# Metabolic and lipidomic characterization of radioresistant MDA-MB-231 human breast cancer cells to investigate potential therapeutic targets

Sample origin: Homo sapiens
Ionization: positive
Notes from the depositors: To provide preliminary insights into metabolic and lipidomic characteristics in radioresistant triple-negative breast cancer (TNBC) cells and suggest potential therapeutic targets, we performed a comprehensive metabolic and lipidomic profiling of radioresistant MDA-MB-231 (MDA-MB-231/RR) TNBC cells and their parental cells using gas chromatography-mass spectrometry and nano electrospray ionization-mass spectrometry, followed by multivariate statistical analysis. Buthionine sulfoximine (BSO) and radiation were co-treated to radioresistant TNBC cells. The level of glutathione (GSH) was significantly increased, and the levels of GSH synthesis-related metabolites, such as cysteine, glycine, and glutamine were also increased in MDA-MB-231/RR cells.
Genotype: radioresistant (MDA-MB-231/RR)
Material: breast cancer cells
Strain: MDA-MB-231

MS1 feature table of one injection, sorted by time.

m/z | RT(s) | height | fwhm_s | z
1026.1 | 47 | 2.2e4 | 2 | 1
579.9 | 47 | 2.1e4 | 5 | -
821.9 | 47 | 2.1e4 | 4 | -
842.9 | 47 | 2.1e4 | 5 | -
730.6 | 47 | 2.0e4 | 1 | -
684.4 | 47 | 2.0e4 | 1 | -
684.1 | 47 | 3.2e4 | 9 | -
1035.1 | 47 | 3.2e4 | 1 | -
834.1 | 47 | 3.0e4 | 4 | -
833.2 | 47 | 2.6e4 | 7 | -
944.1 | 47 | 2.4e4 | 2 | -
676.1 | 47 | 2.2e4 | 9 | -
831.1 | 47 | 2.1e4 | 4 | -
734.5 | 48 | 4.2e4 | 6 | -
757.7 | 48 | 2.5e4 | 4 | -
590.7 | 48 | 2.4e4 | 5 | -
805.9 | 48 | 2.2e4 | 5 | -
522.7 | 48 | 2.0e4 | 12 | -
575.5 | 48 | 2.4e4 | 4 | -
721.4 | 48 | 2.3e4 | 3 | -
595.4 | 48 | 2.2e4 | 1 | -
1169.5 | 48 | 2.1e4 | 1 | -
1054.2 | 48 | 2.0e4 | 1 | -
785.0 | 48 | 4.2e4 | 6 | -
985.3 | 48 | 2.9e4 | 1 | -
798.2 | 48 | 2.5e4 | 13 | -
796.5 | 48 | 2.5e4 | 11 | -
627.2 | 48 | 2.4e4 | 7 | -
814.4 | 48 | 2.3e4 | 4 | -
617.0 | 48 | 2.3e4 | 1 | -
1067.5 | 48 | 2.1e4 | 1 | 1
823.9 | 48 | 3.5e4 | 1 | -
808.6 | 48 | 2.9e4 | 10 | -
747.5 | 48 | 2.5e4 | 8 | -
772.7 | 48 | 2.2e4 | 10 | -
747.2 | 48 | 2.2e4 | 1 | -
1037.6 | 48 | 2.2e4 | 4 | -
1072.2 | 48 | 2.1e4 | 4 | -
592.8 | 48 | 3.6e4 | 9 | -
815.2 | 48 | 3.5e4 | 14 | -
703.4 | 48 | 2.9e4 | 3 | -
812.3 | 48 | 2.5e4 | 5 | -
600.7 | 48 | 2.1e4 | 2 | -
508.6 | 48 | 2.9e4 | 9 | -
810.4 | 48 | 2.6e4 | 12 | -
783.6 | 48 | 2.6e4 | 8 | -
831.9 | 48 | 2.5e4 | 6 | -
607.3 | 48 | 2.3e4 | 2 | -
594.4 | 48 | 2.9e4 | 1 | -
532.3 | 48 | 2.7e4 | 2 | -
748.3 | 48 | 2.4e4 | 5 | -
799.4 | 48 | 2.3e4 | 1 | -
685.0 | 48 | 2.2e4 | 4 | -
798.6 | 48 | 2.2e4 | 2 | -
813.6 | 48 | 2.1e4 | 4 | -
792.7 | 48 | 2.3e4 | 1 | -
532.1 | 49 | 3.7e4 | 4 | -
1055.6 | 49 | 2.5e4 | 1 | 1
582.9 | 49 | 2.5e4 | 6 | -
848.6 | 49 | 2.2e4 | 3 | -
521.9 | 49 | 2.2e4 | 5 | -
1039.0 | 49 | 1.9e4 | 3 | -
799.1 | 49 | 2.8e4 | 3 | -
1031.4 | 49 | 2.8e4 | 1 | -
762.9 | 49 | 2.7e4 | 4 | -
748.5 | 49 | 2.2e4 | 9 | -
773.8 | 49 | 2.1e4 | 9 | -
830.6 | 49 | 2.0e4 | 3 | -
782.2 | 49 | 2.0e4 | 1 | -
784.2 | 49 | 2.6e4 | 3 | -
843.1 | 49 | 2.1e4 | 6 | -
484.9 | 49 | 2.0e4 | 10 | -
611.0 | 49 | 4.0e4 | 9 | -
508.6 | 49 | 3.0e4 | 6 | -
833.6 | 49 | 2.5e4 | 5 | -
806.9 | 49 | 2.2e4 | 2 | -
822.9 | 49 | 2.2e4 | 14 | 1
523.1 | 49 | 2.1e4 | 1 | -
718.8 | 49 | 2.1e4 | 2 | -
640.7 | 49 | 2.0e4 | 3 | -
799.7 | 49 | 3.6e4 | 5 | -
576.8 | 49 | 3.1e4 | 12 | -
643.2 | 49 | 2.2e4 | 2 | -
578.7 | 49 | 4.1e4 | 5 | -
562.9 | 49 | 3.4e4 | 2 | -
587.1 | 49 | 2.3e4 | 2 | -
1007.6 | 49 | 2.2e4 | 2 | -
628.0 | 49 | 2.1e4 | 3 | -
1042.3 | 49 | 2.0e4 | 4 | 1
733.5 | 49 | 4.0e4 | 3 | -
703.4 | 49 | 2.7e4 | 3 | -
626.2 | 49 | 2.2e4 | 3 | -
687.4 | 49 | 2.2e4 | 1 | -
614.7 | 49 | 2.0e4 | 1 | -
533.3 | 49 | 2.0e4 | 4 | -
594.8 | 49 | 4.0e4 | 9 | -
775.3 | 49 | 2.9e4 | 6 | -
783.0 | 49 | 2.6e4 | 4 | -
577.1 | 49 | 2.5e4 | 3 | -
1015.2 | 49 | 2.2e4 | 8 | -
578.1 | 50 | 3.5e4 | 6 | -
706.5 | 50 | 3.1e4 | 6 | -
986.4 | 50 | 3.0e4 | 7 | -
1035.5 | 50 | 2.7e4 | 5 | -
783.4 | 50 | 2.2e4 | 5 | -
735.5 | 50 | 2.1e4 | 10 | -
622.8 | 50 | 2.0e4 | 7 | -
685.1 | 50 | 2.0e4 | 1 | -
1034.2 | 50 | 2.2e4 | 6 | -
828.8 | 50 | 2.2e4 | 5 | 1
798.1 | 50 | 2.1e4 | 3 | -
815.4 | 50 | 3.2e4 | 7 | -
584.5 | 50 | 2.7e4 | 6 | -
1046.0 | 50 | 2.1e4 | 1 | -
576.4 | 50 | 2.9e4 | 5 | -
782.3 | 50 | 2.4e4 | 2 | -
826.2 | 50 | 2.3e4 | 7 | -
1041.5 | 50 | 2.1e4 | 5 | -
639.0 | 50 | 2.1e4 | 10 | -
626.8 | 50 | 2.0e4 | 1 | -
678.5 | 50 | 1.9e4 | 0 | -
782.6 | 50 | 3.2e4 | 7 | -
985.3 | 50 | 3.0e4 | 3 | -
810.7 | 50 | 2.8e4 | 8 | -
730.4 | 50 | 2.3e4 | 1 | -
623.3 | 50 | 2.1e4 | 7 | -
613.3 | 50 | 2.0e4 | 3 | -
720.6 | 50 | 4.1e4 | 2 | 1
823.2 | 50 | 2.5e4 | 4 | -
606.8 | 50 | 2.2e4 | 11 | -
1038.0 | 50 | 2.2e4 | 5 | -
1169.4 | 50 | 2.1e4 | 8 | -
1032.6 | 50 | 2.0e4 | 3 | -
844.3 | 50 | 2.0e4 | 4 | -
1037.2 | 50 | 2.6e4 | 6 | 1
987.4 | 50 | 2.3e4 | 7 | -
1040.1 | 50 | 2.2e4 | 7 | -
1009.5 | 50 | 4.2e4 | 1 | -
785.8 | 50 | 3.8e4 | 3 | -
584.7 | 50 | 2.9e4 | 1 | -
577.3 | 50 | 2.8e4 | 5 | -
834.6 | 50 | 2.6e4 | 6 | -
894.3 | 50 | 2.1e4 | 3 | -
896.9 | 51 | 3.1e4 | 5 | 1
806.6 | 51 | 2.6e4 | 7 | -
598.7 | 51 | 2.1e4 | 3 | -
704.5 | 51 | 2.8e4 | 3 | 1
576.2 | 51 | 2.8e4 | 3 | -
776.6 | 51 | 2.4e4 | 10 | -
630.9 | 51 | 2.2e4 | 3 | -
624.5 | 51 | 2.2e4 | 6 | -
842.6 | 51 | 2.1e4 | 3 | -
831.1 | 51 | 2.1e4 | 3 | -
794.5 | 51 | 2.1e4 | 8 | -
944.0 | 51 | 2.1e4 | 2 | 1
591.8 | 51 | 2.1e4 | 4 | -
616.6 | 51 | 2.0e4 | 1 | -
1168.1 | 51 | 2.0e4 | 2 | 1
759.5 | 51 | 4.0e4 | 4 | -
784.7 | 51 | 3.8e4 | 4 | -
685.2 | 51 | 2.9e4 | 3 | 1
796.5 | 51 | 2.5e4 | 5 | -
1033.2 | 51 | 2.4e4 | 1 | -
1043.5 | 51 | 2.2e4 | 6 | -
795.4 | 51 | 2.2e4 | 4 | -
1007.3 | 51 | 2.0e4 | 4 | -
1014.2 | 51 | 3.7e4 | 4 | -
783.6 | 51 | 3.0e4 | 6 | -
836.4 | 51 | 2.1e4 | 6 | 1
1168.4 | 51 | 2.1e4 | 7 | -
1071.5 | 51 | 2.0e4 | 3 | -
895.5 | 51 | 3.0e4 | 1 | -
986.3 | 51 | 2.7e4 | 6 | -
564.4 | 51 | 2.4e4 | 3 | -
811.7 | 51 | 2.3e4 | 11 | -
611.9 | 51 | 2.3e4 | 1 | -
730.6 | 51 | 2.1e4 | 2 | -
709.9 | 51 | 2.8e4 | 2 | -
833.2 | 51 | 3.1e4 | 4 | -
1013.8 | 51 | 3.0e4 | 1 | -
703.4 | 51 | 2.9e4 | 5 | -
812.7 | 51 | 2.5e4 | 16 | -
840.1 | 51 | 2.1e4 | 1 | -
792.5 | 51 | 2.1e4 | 4 | -
778.2 | 51 | 2.1e4 | 1 | -
746.5 | 52 | 3.5e4 | 5 | -
774.6 | 52 | 2.5e4 | 3 | -
616.9 | 52 | 2.0e4 | 4 | -
758.0 | 52 | 3.1e4 | 6 | -
1036.8 | 52 | 2.9e4 | 12 | -
748.2 | 52 | 2.6e4 | 11 | -
627.1 | 52 | 2.6e4 | 8 | -
834.2 | 52 | 2.6e4 | 6 | -
796.7 | 52 | 2.5e4 | 11 | -
718.5 | 52 | 2.1e4 | 3 | -
598.7 | 52 | 2.0e4 | 6 | -
508.6 | 52 | 3.0e4 | 4 | -
763.4 | 52 | 2.5e4 | 13 | -
641.3 | 52 | 2.4e4 | 6 | -
624.7 | 52 | 2.1e4 | 2 | -
